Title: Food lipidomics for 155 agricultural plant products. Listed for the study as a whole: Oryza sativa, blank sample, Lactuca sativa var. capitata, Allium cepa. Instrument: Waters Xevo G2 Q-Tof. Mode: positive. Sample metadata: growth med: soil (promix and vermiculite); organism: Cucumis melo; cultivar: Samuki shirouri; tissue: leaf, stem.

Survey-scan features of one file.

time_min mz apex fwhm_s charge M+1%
0.42 276.195 3.4e2 3 - -
0.43 270.204 4.6e2 3 - -
0.43 258.117 3.7e2 1 - -
0.44 283.179 8.7e2 3 - -
0.44 181.121 1.6e3 9 - -
0.45 200.068 4.2e2 2 - -
0.45 190.958 6.7e2 5 - -
0.46 198.093 3.7e2 2 - -
0.46 213.104 3.4e2 4 - -
0.46 275.198 3.4e2 2 - -
0.47 199.133 1.2e3 3 - -
0.47 199.176 9.8e2 3 - -
0.47 287.095 3.7e2 2 - -
0.49 291.195 5.9e2 5 - -
0.49 182.984 4.8e2 2 - -
0.49 146.979 3.9e2 3 - -
0.49 155.974 3.7e2 3 - -
0.49 128.109 5.4e2 2 - -
0.49 213.107 3.9e2 3 - -
0.49 167.106 3.4e2 2 - -
0.50 118.082 3.6e2 2 - -
0.52 111.092 3.6e2 2 - -
0.52 349.243 3.5e2 2 - -
0.53 144.983 7.0e2 5 - -
0.54 270.203 8.2e2 2 - -
0.54 199.134 7.9e2 3 - -
0.54 173.149 4.2e2 2 - -
0.55 199.179 7.7e2 4 - -
0.55 144.980 7.3e2 6 - -
0.55 249.207 1.3e3 3 - -
0.55 155.975 3.8e2 4 - -
0.56 215.152 5.1e2 3 - -
0.56 190.959 3.6e2 2 - -
0.57 188.955 6.8e2 4 - -
0.57 275.202 4.0e2 2 - -
0.58 215.148 5.1e2 2 - -
0.58 181.048 4.6e2 5 - -
0.58 144.985 4.9e2 2 - -
0.59 183.136 4.2e2 2 - -
0.59 169.135 3.7e2 2 - -
0.61 170.130 7.7e2 3 - -
0.61 183.100 6.1e2 1 - -
0.61 257.186 4.7e2 2 - -
0.61 185.107 4.4e2 3 - -
0.61 204.139 3.5e2 3 - -
0.61 251.184 3.3e2 2 - -
0.63 275.198 4.2e2 3 - -
0.63 184.099 3.9e2 4 - -
0.63 249.204 9.9e2 3 - -
0.64 171.148 9.7e2 6 - -
0.65 225.195 1.7e3 9 - -
0.65 149.931 7.8e2 6 - -
0.65 199.169 5.4e2 5 - -
0.65 144.985 3.5e2 2 - -
0.65 185.100 4.5e2 3 - -
0.65 197.003 3.4e2 3 - -
0.67 365.079 7.4e2 2 - -
0.68 188.957 6.0e2 6 - -
0.68 114.092 3.4e2 3 - -
0.70 181.123 7.5e2 2 - -
0.70 128.104 3.6e2 2 - -
0.70 199.135 3.4e2 2 - -
0.71 169.131 3.4e2 10 - -
0.71 213.147 1.1e3 4 - -
0.72 144.983 7.3e2 3 - -
0.72 293.207 4.0e2 2 - -
0.72 194.106 4.1e2 3 - -
0.73 275.200 4.3e2 3 - -
0.73 199.169 3.8e2 3 - -
0.74 190.957 6.6e2 5 1 9
0.74 275.196 3.9e2 2 - -
0.76 171.151 7.0e2 3 - -
0.77 219.163 3.5e2 2 - -
0.78 147.931 1.2e3 7 - -
0.78 149.933 5.5e2 4 - -
0.78 181.117 4.7e2 3 - -
0.79 181.123 5.7e2 4 - -
0.81 144.985 4.2e2 5 - -
0.81 343.220 3.8e2 4 - -
0.81 182.987 3.7e2 4 - -
0.82 149.929 9.5e2 8 - -
0.83 177.055 4.7e2 4 - -
0.84 288.289 1.4e3 4 1 14
0.86 147.935 5.7e2 4 - -
0.86 170.131 5.6e2 2 - -
0.86 188.961 5.3e2 11 - -
0.87 171.145 8.2e2 8 - -
0.87 235.172 4.4e2 2 - -
0.87 294.212 5.0e2 1 - -
0.87 128.106 3.4e2 5 - -
0.89 182.987 3.8e2 1 - -
0.89 111.092 3.3e2 3 - -
0.89 293.211 9.1e2 4 - -
0.89 149.023 3.9e2 10 - -
0.89 135.118 3.7e2 2 - -
0.89 309.232 3.4e2 3 - -
0.90 188.957 8.2e2 2 - -
0.90 325.243 3.7e2 3 - -
0.90 169.138 4.1e2 2 - -
0.90 153.134 3.7e2 3 - -
